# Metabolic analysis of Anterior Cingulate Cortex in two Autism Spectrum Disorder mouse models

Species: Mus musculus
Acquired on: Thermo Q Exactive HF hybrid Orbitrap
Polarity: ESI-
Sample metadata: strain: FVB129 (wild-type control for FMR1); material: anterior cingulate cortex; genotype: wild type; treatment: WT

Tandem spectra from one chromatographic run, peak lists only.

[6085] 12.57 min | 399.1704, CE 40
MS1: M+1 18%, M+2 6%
strong (>30%): 154.948
medium (5-30%): 172.959 399.170

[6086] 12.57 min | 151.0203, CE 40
strong (>30%): 131.014
medium (5-30%): 123.045 132.013 136.017

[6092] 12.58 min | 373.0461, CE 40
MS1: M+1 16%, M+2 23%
strong (>30%): 208.976 225.008 357.015
medium (5-30%): 59.014 61.014 66.999 151.157 201.976 275.234

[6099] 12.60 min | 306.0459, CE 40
strong (>30%): 174.024 175.021 288.035
medium (5-30%): 56.957 62.899 67.967 73.067 130.018 131.014 244.028 262.041 302.298 306.046

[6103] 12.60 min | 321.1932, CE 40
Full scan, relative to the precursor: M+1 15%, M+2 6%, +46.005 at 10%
strong (>30%): 76.970 303.182 321.193
medium (5-30%): 94.981 150.989 287.151 305.162
weak (<5%): 74.991 134.994 136.973 142.925 152.969 302.293 304.182

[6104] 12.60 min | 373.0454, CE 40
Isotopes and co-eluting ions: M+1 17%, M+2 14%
strong (>30%): 225.007 357.016 373.049
medium (5-30%): 83.100 122.109 172.953 344.399

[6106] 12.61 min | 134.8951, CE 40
strong (>30%): 134.895
medium (5-30%): 99.926

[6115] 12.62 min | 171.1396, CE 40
strong (>30%): 171.139
weak (<5%): 158.986

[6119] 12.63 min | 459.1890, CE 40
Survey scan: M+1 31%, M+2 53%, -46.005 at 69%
strong (>30%): 66.027 116.114 188.970 302.296

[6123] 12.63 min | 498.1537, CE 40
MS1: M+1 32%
strong (>30%): 52.487 52.504 56.664 96.470 212.810 227.560 302.290 456.139

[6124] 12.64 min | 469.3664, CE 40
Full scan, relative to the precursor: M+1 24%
strong (>30%): 209.851 242.176 265.927
medium (5-30%): 56.889

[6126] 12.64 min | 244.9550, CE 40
strong (>30%): 142.925 244.955
medium (5-30%): 143.926

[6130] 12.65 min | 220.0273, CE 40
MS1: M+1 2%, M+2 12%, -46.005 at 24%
strong (>30%): 220.027
medium (5-30%): 89.002
weak (<5%): 86.010 87.007 88.006 117.929 118.925 119.924 143.926 158.146 172.962 177.017 202.016 202.854

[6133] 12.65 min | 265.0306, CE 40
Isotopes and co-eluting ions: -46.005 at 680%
strong (>30%): 133.010
medium (5-30%): 131.015 142.926 221.024 245.021 247.022 265.031
weak (<5%): 221.193

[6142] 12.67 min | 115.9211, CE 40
strong (>30%): 99.926 115.921

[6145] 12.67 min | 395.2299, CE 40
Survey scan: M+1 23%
strong (>30%): 59.014 302.277
medium (5-30%): 193.863 267.847 302.309

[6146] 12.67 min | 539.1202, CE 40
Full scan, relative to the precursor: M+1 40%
strong (>30%): 99.926 539.120
medium (5-30%): 115.921 116.929 124.004 126.931 142.926 143.933 302.292

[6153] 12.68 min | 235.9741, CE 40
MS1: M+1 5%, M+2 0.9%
strong (>30%): 59.014
medium (5-30%): 191.985
weak (<5%): 235.974

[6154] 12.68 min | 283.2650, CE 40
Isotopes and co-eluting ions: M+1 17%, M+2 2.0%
strong (>30%): 283.265
weak (<5%): 70.815

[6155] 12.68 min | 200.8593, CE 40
strong (>30%): 99.926 200.860

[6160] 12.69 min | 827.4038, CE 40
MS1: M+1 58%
strong (>30%): 59.014 85.030 89.089 101.133 107.858 300.371 302.292 370.305 537.093

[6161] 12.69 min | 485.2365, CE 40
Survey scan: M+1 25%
strong (>30%): 52.403 79.461 96.729 97.030 124.342 133.066 209.394

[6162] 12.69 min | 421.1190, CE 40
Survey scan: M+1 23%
strong (>30%): 421.120
medium (5-30%): 96.097 121.030 251.919 257.204

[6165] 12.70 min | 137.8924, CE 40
strong (>30%): 137.892
medium (5-30%): 68.354 70.632 79.419 100.680 110.070

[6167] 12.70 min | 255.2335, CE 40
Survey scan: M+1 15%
strong (>30%): 255.234
weak (<5%): 255.149 255.194 255.202 255.299

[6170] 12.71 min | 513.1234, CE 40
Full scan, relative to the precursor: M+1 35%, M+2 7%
strong (>30%): 115.921
medium (5-30%): 62.915 99.926 116.929 189.114 234.885 302.296 513.122

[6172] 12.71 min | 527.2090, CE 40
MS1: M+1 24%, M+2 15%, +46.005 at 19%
strong (>30%): 302.299 527.207
medium (5-30%): 80.960 85.973 204.219 397.985 506.009

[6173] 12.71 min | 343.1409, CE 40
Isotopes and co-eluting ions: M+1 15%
strong (>30%): 141.929 142.926 302.290 343.141
medium (5-30%): 80.889 99.926 177.903 279.275

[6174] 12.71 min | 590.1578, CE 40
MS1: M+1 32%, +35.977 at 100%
strong (>30%): 65.904 77.992 157.167 177.174 220.095 224.833 302.297 530.134 540.584

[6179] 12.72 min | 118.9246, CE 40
strong (>30%): 118.925
weak (<5%): 59.991 99.926 101.924

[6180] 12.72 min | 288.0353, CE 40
strong (>30%): 288.036
medium (5-30%): 102.096 108.051 115.098 142.925 189.903

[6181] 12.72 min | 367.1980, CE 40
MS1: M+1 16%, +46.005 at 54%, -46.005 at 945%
strong (>30%): 74.989 83.103 116.929 142.925 302.292

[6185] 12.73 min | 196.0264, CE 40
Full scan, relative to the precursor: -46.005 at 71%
strong (>30%): 132.013 133.010 176.019 177.017 178.017
medium (5-30%): 59.014 135.888

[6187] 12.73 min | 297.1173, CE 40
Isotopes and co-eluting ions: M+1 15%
strong (>30%): 297.117
medium (5-30%): 59.960 116.929 208.197 215.019 233.154 270.142

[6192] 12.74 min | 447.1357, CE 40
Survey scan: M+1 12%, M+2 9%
strong (>30%): 78.959 447.134
medium (5-30%): 79.090 101.141 243.854 283.891

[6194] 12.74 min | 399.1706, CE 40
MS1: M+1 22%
strong (>30%): 154.948
medium (5-30%): 172.959 399.170

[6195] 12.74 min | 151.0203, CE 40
strong (>30%): 131.014
medium (5-30%): 89.025 118.900 132.013 136.017
weak (<5%): 110.906

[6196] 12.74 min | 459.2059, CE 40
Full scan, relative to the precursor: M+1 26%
strong (>30%): 53.004 101.137 200.912 380.454

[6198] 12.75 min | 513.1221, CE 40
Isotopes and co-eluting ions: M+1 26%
strong (>30%): 115.921
medium (5-30%): 116.929 132.887 195.125

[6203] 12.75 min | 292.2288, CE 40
strong (>30%): 142.925 292.229
medium (5-30%): 70.056 93.932
